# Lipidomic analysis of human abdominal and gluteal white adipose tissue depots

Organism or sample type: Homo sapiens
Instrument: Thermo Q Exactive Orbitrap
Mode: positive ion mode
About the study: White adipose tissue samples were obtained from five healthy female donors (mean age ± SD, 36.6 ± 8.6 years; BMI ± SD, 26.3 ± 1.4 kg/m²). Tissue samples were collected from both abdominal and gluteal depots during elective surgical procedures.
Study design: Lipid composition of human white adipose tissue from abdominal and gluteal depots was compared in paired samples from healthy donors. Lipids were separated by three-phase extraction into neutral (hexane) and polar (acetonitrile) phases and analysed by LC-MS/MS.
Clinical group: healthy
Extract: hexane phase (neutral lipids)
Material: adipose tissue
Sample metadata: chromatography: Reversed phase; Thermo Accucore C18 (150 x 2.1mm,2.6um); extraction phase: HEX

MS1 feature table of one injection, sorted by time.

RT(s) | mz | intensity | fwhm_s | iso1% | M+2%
940 | 269.2268 | 2.4e5 | 14 | - | -
940 | 853.6899 | 2.1e5 | 62 | - | -
940 | 857.6074 | 1.9e5 | 16 | - | -
940 | 941.7233 | 1.7e5 | 16 | - | -
940 | 936.7697 | 1.5e5 | 11 | - | -
940 | 827.6748 | 1.4e5 | 30 | - | -
940 | 442.3023 | 1.1e5 | 22 | - | -
940 | 388.3427 | 9.5e4 | 22 | - | -
943 | 764.6409 | 1.1e5 | 22 | - | -
945 | 727.5861 | 1.4e6 | 30 | 50 | 12
945 | 447.9050 | 3.6e5 | 576 | - | -
945 | 743.5603 | 3.0e5 | 24 | 47 | -
945 | 439.1513 | 1.7e5 | 477 | - | -
945 | 358.1511 | 1.2e5 | 151 | - | -
945 | 336.3112 | 9.7e4 | 22 | - | -
948 | 815.6175 | 1.4e6 | 11 | 58 | -
948 | 536.4389 | 8.7e5 | 22 | 49 | -
948 | 420.8858 | 4.6e5 | 392 | - | -
948 | 862.6937 | 2.8e5 | 24 | 67 | -
948 | 556.8612 | 2.5e5 | 381 | - | -
948 | 867.6496 | 2.0e5 | 19 | - | -
948 | 336.1292 | 1.5e5 | 32 | - | -
948 | 275.2586 | 1.1e5 | 311 | - | -
948 | 642.5325 | 1.1e5 | 11 | - | -
948 | 490.8704 | 1.1e5 | 46 | - | -
948 | 740.6375 | 1.1e5 | 30 | - | -
948 | 412.8540 | 9.8e4 | 22 | - | -
951 | 331.0027 | 2.5e5 | 413 | - | -
951 | 888.7125 | 1.6e5 | 19 | - | -
951 | 469.3300 | 1.4e5 | 32 | - | -
951 | 257.1903 | 1.1e5 | 27 | - | -
953 | 780.6203 | 2.0e5 | 19 | - | -
953 | 886.7064 | 1.6e5 | 16 | - | -
953 | 259.1329 | 1.5e5 | 148 | - | -
956 | 753.6018 | 8.1e5 | 38 | 46 | -
956 | 769.5765 | 2.0e5 | 24 | - | -
956 | 651.8680 | 1.4e5 | 317 | - | -
959 | 843.7038 | 1.7e6 | 27 | 56 | -
959 | 748.6460 | 1.3e6 | 43 | 51 | -
959 | 642.6175 | 6.7e5 | 11 | - | -
959 | 815.6732 | 6.3e5 | 29 | 58 | -
959 | 811.7226 | 4.7e5 | 43 | - | -
959 | 859.6775 | 1.9e5 | 11 | - | -
959 | 422.8826 | 1.6e5 | 322 | - | -
959 | 256.9625 | 1.2e5 | 212 | - | -
961 | 912.7672 | 8.5e5 | 59 | 63 | -
961 | 938.7849 | 3.5e5 | 24 | 56 | -
961 | 943.7376 | 3.1e5 | 48 | 81 | -
964 | 880.7597 | 1.1e6 | 46 | - | -
964 | 721.6110 | 5.7e5 | 11 | - | -
964 | 812.7324 | 5.5e5 | 16 | 54 | -
964 | 817.6889 | 5.0e5 | 13 | - | -
964 | 911.7078 | 4.9e5 | 11 | - | -
964 | 493.4257 | 4.9e5 | 13 | - | -
964 | 848.6772 | 4.8e5 | 13 | - | -
964 | 521.4574 | 3.7e5 | 27 | - | -
964 | 885.7191 | 3.4e5 | 32 | - | -
964 | 954.7765 | 2.9e5 | 43 | - | -
964 | 773.5457 | 2.7e5 | 49 | - | -
964 | 822.7202 | 2.0e5 | 11 | - | -
967 | 874.7503 | 3.6e5 | 16 | - | -
967 | 879.7051 | 2.6e5 | 13 | - | -
967 | 928.7595 | 2.0e5 | 21 | - | -
967 | 829.7280 | 1.6e5 | 30 | - | -
969 | 705.5443 | 1.7e6 | 19 | 44 | 13
969 | 855.7463 | 5.3e5 | 27 | - | -
969 | 833.6072 | 5.1e5 | 40 | 49 | -
969 | 710.6954 | 4.1e5 | 35 | - | -
969 | 467.4105 | 3.6e5 | 13 | - | -
969 | 710.6826 | 2.9e5 | 30 | - | -
969 | 396.3676 | 2.1e5 | 221 | - | -
969 | 809.7058 | 2.0e5 | 19 | - | -
969 | 573.4892 | 1.8e5 | 32 | - | -
972 | 932.7915 | 1.8e6 | 24 | 75 | -
972 | 817.6329 | 1.5e6 | 43 | 57 | -
972 | 810.7188 | 8.6e5 | 40 | - | -
972 | 883.6792 | 8.6e5 | 27 | 70 | -
972 | 937.7512 | 7.2e5 | 19 | 53 | -
972 | 854.7453 | 6.0e5 | 21 | - | -
972 | 439.3793 | 5.6e5 | 24 | - | -
972 | 710.5656 | 4.3e5 | 35 | 47 | -
972 | 465.3947 | 3.8e5 | 40 | - | -
972 | 781.6744 | 3.3e5 | 38 | 80 | -
972 | 519.4413 | 3.2e5 | 16 | - | -
972 | 848.7352 | 2.8e5 | 73 | - | -
975 | 935.7101 | 6.6e5 | 19 | 59 | -
975 | 857.6642 | 3.8e5 | 67 | 61 | -
975 | 760.5805 | 3.5e5 | 27 | - | -
975 | 294.9394 | 3.2e5 | 319 | - | -
975 | 767.6890 | 2.8e5 | 32 | - | -
975 | 754.6545 | 2.7e5 | 38 | - | -
975 | 547.4729 | 2.3e5 | 38 | - | -
975 | 634.8775 | 2.1e5 | 325 | - | -
975 | 273.1853 | 1.7e5 | 188 | - | -
975 | 600.4685 | 1.6e5 | 341 | - | -
978 | 911.7355 | 1.5e6 | 22 | 53 | 25
978 | 793.5777 | 7.2e5 | 14 | 58 | -
978 | 835.6043 | 4.2e5 | 13 | - | -
978 | 636.6297 | 3.5e5 | 11 | - | -
978 | 927.7045 | 2.7e5 | 16 | - | -
